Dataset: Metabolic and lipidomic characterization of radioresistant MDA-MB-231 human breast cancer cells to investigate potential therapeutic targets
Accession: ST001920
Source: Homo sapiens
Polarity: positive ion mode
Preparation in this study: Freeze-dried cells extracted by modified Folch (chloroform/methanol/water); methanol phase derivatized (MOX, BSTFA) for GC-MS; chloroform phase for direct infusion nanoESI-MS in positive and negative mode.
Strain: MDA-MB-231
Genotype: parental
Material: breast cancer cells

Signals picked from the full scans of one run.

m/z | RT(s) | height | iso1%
720.5 | 89 | 4.4e4 | -
1011.7 | 89 | 1.2e5 | -
800.9 | 89 | 5.2e4 | -
594.8 | 89 | 4.5e4 | 43
563.1 | 89 | 5.7e4 | 53
817.1 | 90 | 3.6e4 | -
818.9 | 90 | 5.8e4 | -
1009.2 | 90 | 3.6e4 | -
758.5 | 90 | 4.4e4 | 69
506.6 | 90 | 1.3e5 | 41
1013.6 | 90 | 4.2e4 | -
784.5 | 91 | 3.7e4 | -
819.4 | 91 | 5.4e4 | -
1011.4 | 91 | 1.5e5 | -
720.6 | 91 | 4.1e4 | 43
782.6 | 91 | 3.6e4 | -
1010.8 | 91 | 9.1e4 | -
801.2 | 91 | 5.2e4 | -
789.7 | 91 | 3.7e4 | -
746.5 | 92 | 3.6e4 | -
732.5 | 92 | 6.6e4 | -
720.4 | 92 | 3.8e4 | 57
819.9 | 92 | 3.8e4 | -
787.9 | 92 | 1.1e5 | -
507.6 | 92 | 5.5e4 | -
760.0 | 92 | 4.1e4 | -
761.5 | 92 | 6.6e4 | 38
1009.3 | 92 | 4.5e4 | -
720.4 | 93 | 5.3e4 | -
818.8 | 93 | 5.8e4 | -
1010.6 | 93 | 7.8e4 | -
1013.5 | 93 | 7.6e4 | -
758.7 | 93 | 5.1e4 | -
820.3 | 93 | 3.8e4 | -
746.5 | 93 | 3.6e4 | -
786.9 | 93 | 1.5e5 | -
784.5 | 93 | 4.3e4 | -
786.1 | 93 | 6.6e4 | -
732.6 | 93 | 6.3e4 | -
802.4 | 93 | 5.4e4 | -
804.2 | 93 | 4.9e4 | -
801.0 | 93 | 5.8e4 | -
563.1 | 94 | 5.2e4 | 51
789.0 | 94 | 5.4e4 | -
804.5 | 94 | 4.2e4 | -
734.5 | 94 | 3.7e4 | 32
1011.0 | 94 | 1.1e5 | -
803.1 | 94 | 8.6e4 | -
760.1 | 94 | 6.3e4 | -
819.3 | 94 | 4.7e4 | 61
785.4 | 94 | 4.0e4 | -
1009.4 | 95 | 3.8e4 | -
506.6 | 95 | 1.3e5 | -
789.3 | 95 | 4.6e4 | -
734.6 | 95 | 4.1e4 | -
782.5 | 95 | 4.0e4 | -
819.1 | 95 | 6.5e4 | -
563.2 | 95 | 6.0e4 | -
1010.3 | 95 | 4.6e4 | -
803.4 | 95 | 8.1e4 | -
787.6 | 95 | 1.0e5 | -
801.0 | 95 | 6.2e4 | -
761.8 | 95 | 4.9e4 | -
578.6 | 95 | 3.6e4 | -
1009.5 | 96 | 3.9e4 | -
803.8 | 96 | 5.5e4 | -
787.2 | 96 | 1.4e5 | -
760.1 | 96 | 6.3e4 | -
1010.6 | 96 | 6.7e4 | -
761.5 | 96 | 6.4e4 | 44
758.4 | 96 | 4.4e4 | -
802.9 | 97 | 8.4e4 | -
507.7 | 97 | 5.5e4 | -
800.4 | 97 | 4.1e4 | -
1011.3 | 97 | 1.5e5 | -
732.5 | 97 | 6.2e4 | -
820.1 | 97 | 3.9e4 | -
1009.2 | 98 | 4.0e4 | -
787.5 | 98 | 1.2e5 | -
803.3 | 98 | 6.6e4 | -
802.6 | 98 | 6.4e4 | -
785.4 | 98 | 4.1e4 | -
1012.5 | 98 | 9.1e4 | -
784.8 | 98 | 4.9e4 | -
733.4 | 98 | 3.7e4 | -
788.3 | 99 | 9.4e4 | -
563.2 | 99 | 6.5e4 | 51
1009.6 | 99 | 3.8e4 | -
1011.4 | 99 | 1.5e5 | -
802.7 | 99 | 8.1e4 | -
761.8 | 99 | 4.7e4 | -
732.5 | 99 | 7.2e4 | 48
801.3 | 99 | 6.2e4 | -
804.5 | 99 | 3.7e4 | -
787.5 | 99 | 1.3e5 | -
1012.3 | 99 | 1.0e5 | -
786.2 | 99 | 9.5e4 | -
507.6 | 99 | 6.9e4 | -
585.1 | 99 | 3.7e4 | 51
506.6 | 100 | 1.3e5 | -
1013.2 | 100 | 6.6e4 | -
784.9 | 100 | 4.8e4 | -
787.3 | 100 | 1.6e5 | -
1011.1 | 100 | 1.4e5 | -
761.4 | 100 | 6.9e4 | -
578.7 | 100 | 4.4e4 | -
785.6 | 100 | 4.0e4 | -
746.6 | 100 | 3.8e4 | -
785.8 | 100 | 4.8e4 | -
1010.4 | 100 | 4.7e4 | -
734.6 | 100 | 4.5e4 | -
594.6 | 100 | 4.0e4 | -
1010.7 | 100 | 7.5e4 | -
720.3 | 101 | 5.1e4 | 62
789.6 | 101 | 4.1e4 | -
800.8 | 101 | 5.6e4 | -
507.6 | 101 | 4.8e4 | -
801.4 | 101 | 5.8e4 | -
761.2 | 101 | 5.2e4 | -
1013.3 | 101 | 6.7e4 | 52
820.3 | 101 | 4.0e4 | -
734.5 | 101 | 3.6e4 | -
818.8 | 102 | 6.5e4 | 66
758.6 | 102 | 4.7e4 | -
802.2 | 102 | 5.4e4 | -
1012.1 | 102 | 9.0e4 | -
732.5 | 102 | 7.7e4 | -
784.6 | 102 | 5.2e4 | -
1009.4 | 102 | 4.9e4 | -
804.2 | 102 | 4.5e4 | -
1012.1 | 102 | 1.2e5 | -
782.6 | 102 | 3.9e4 | -
1009.5 | 102 | 5.4e4 | -
1009.7 | 103 | 3.6e4 | -
746.5 | 103 | 3.7e4 | -
788.8 | 103 | 6.6e4 | -
578.9 | 103 | 3.7e4 | -
784.8 | 103 | 4.8e4 | -
506.7 | 103 | 1.2e5 | 46
732.5 | 103 | 6.2e4 | -
789.1 | 103 | 5.8e4 | -
787.2 | 104 | 1.4e5 | -
594.9 | 104 | 3.8e4 | -
1012.3 | 104 | 1.0e5 | 44
803.3 | 104 | 7.6e4 | -
761.8 | 104 | 5.2e4 | -
801.9 | 104 | 4.7e4 | -
1010.6 | 104 | 7.3e4 | -
1013.3 | 104 | 6.5e4 | -
820.1 | 104 | 4.2e4 | -
800.6 | 105 | 4.7e4 | -
506.6 | 105 | 1.3e5 | -
761.5 | 105 | 7.5e4 | -
785.9 | 105 | 5.9e4 | -
720.4 | 105 | 5.0e4 | -
782.7 | 105 | 3.9e4 | -
563.4 | 105 | 4.5e4 | -
819.4 | 105 | 4.2e4 | -
1013.6 | 105 | 5.5e4 | -
507.6 | 105 | 5.9e4 | -
1009.3 | 106 | 4.6e4 | -
563.2 | 106 | 5.6e4 | -
804.0 | 106 | 5.3e4 | -
1011.8 | 106 | 9.9e4 | -
734.5 | 106 | 3.9e4 | -
733.5 | 106 | 3.8e4 | -
786.2 | 106 | 1.0e5 | -
800.9 | 106 | 6.3e4 | -
1010.2 | 106 | 4.0e4 | -
1010.7 | 106 | 8.1e4 | -
985.3 | 106 | 3.9e4 | -
532.2 | 107 | 3.7e4 | -
1012.5 | 107 | 9.3e4 | 63
732.5 | 107 | 6.2e4 | 56
803.9 | 107 | 5.6e4 | -
800.8 | 107 | 5.6e4 | -
785.0 | 108 | 4.3e4 | -
785.9 | 108 | 6.0e4 | -
758.5 | 108 | 4.2e4 | -
759.9 | 108 | 3.9e4 | -
787.7 | 108 | 1.3e5 | -
802.6 | 108 | 8.0e4 | -
818.5 | 108 | 4.3e4 | -
786.6 | 108 | 1.5e5 | -
761.7 | 109 | 5.8e4 | -
1013.7 | 109 | 4.1e4 | -
507.6 | 110 | 5.5e4 | 46
800.4 | 110 | 4.1e4 | -
818.9 | 110 | 6.1e4 | -
762.4 | 110 | 3.7e4 | -
788.0 | 110 | 9.4e4 | -
720.5 | 110 | 4.6e4 | -
784.4 | 110 | 3.8e4 | -
507.6 | 110 | 4.8e4 | -
746.5 | 110 | 4.4e4 | -
733.5 | 110 | 3.7e4 | -
803.7 | 111 | 5.3e4 | -
732.2 | 111 | 4.7e4 | -
563.4 | 111 | 4.6e4 | -
1010.9 | 111 | 1.1e5 | -
720.4 | 111 | 4.0e4 | -
506.6 | 111 | 1.4e5 | -
761.7 | 111 | 5.4e4 | -
1011.3 | 111 | 1.4e5 | -
732.6 | 111 | 8.0e4 | -
784.7 | 111 | 4.6e4 | -
819.1 | 111 | 6.0e4 | -
563.1 | 111 | 5.9e4 | -
1010.2 | 111 | 4.1e4 | -
819.4 | 111 | 5.0e4 | -
786.1 | 112 | 7.7e4 | -
1013.3 | 112 | 5.9e4 | -
746.6 | 112 | 3.9e4 | -
734.6 | 112 | 3.9e4 | -
1013.7 | 112 | 5.0e4 | -
732.6 | 112 | 6.9e4 | -
563.3 | 113 | 5.7e4 | -
507.3 | 113 | 3.8e4 | -
788.0 | 113 | 1.0e5 | 44
1011.7 | 113 | 1.2e5 | -
784.9 | 113 | 5.2e4 | -
720.5 | 113 | 3.8e4 | -
507.8 | 113 | 4.5e4 | -
819.3 | 113 | 6.3e4 | -
785.4 | 114 | 3.9e4 | -
788.2 | 114 | 8.7e4 | -
1012.4 | 114 | 9.9e4 | -
819.9 | 114 | 4.2e4 | -
818.7 | 114 | 4.9e4 | -
787.4 | 114 | 1.1e5 | 75
734.5 | 114 | 3.9e4 | -
802.1 | 115 | 5.2e4 | -
803.7 | 115 | 4.5e4 | -
595.0 | 115 | 4.4e4 | -
1011.1 | 115 | 1.4e5 | -
507.6 | 115 | 5.9e4 | -
818.4 | 115 | 4.6e4 | -
782.6 | 115 | 3.6e4 | -
788.3 | 115 | 7.8e4 | -
1013.2 | 115 | 6.1e4 | -
1009.2 | 115 | 4.5e4 | -
803.5 | 116 | 6.4e4 | -
758.3 | 116 | 3.8e4 | -
789.1 | 116 | 5.0e4 | -
1011.1 | 116 | 1.4e5 | -
1011.5 | 116 | 1.4e5 | -
732.2 | 116 | 4.0e4 | -
732.7 | 117 | 6.7e4 | -
802.7 | 117 | 6.5e4 | -
758.7 | 117 | 4.1e4 | -
761.7 | 117 | 5.9e4 | -
595.0 | 117 | 3.8e4 | 46
786.2 | 117 | 7.2e4 | -
803.8 | 118 | 4.0e4 | -
610.9 | 118 | 3.6e4 | -
720.6 | 118 | 4.3e4 | -
804.4 | 118 | 4.6e4 | -
787.9 | 118 | 1.2e5 | -
1012.7 | 119 | 8.0e4 | -
819.8 | 119 | 3.7e4 | -
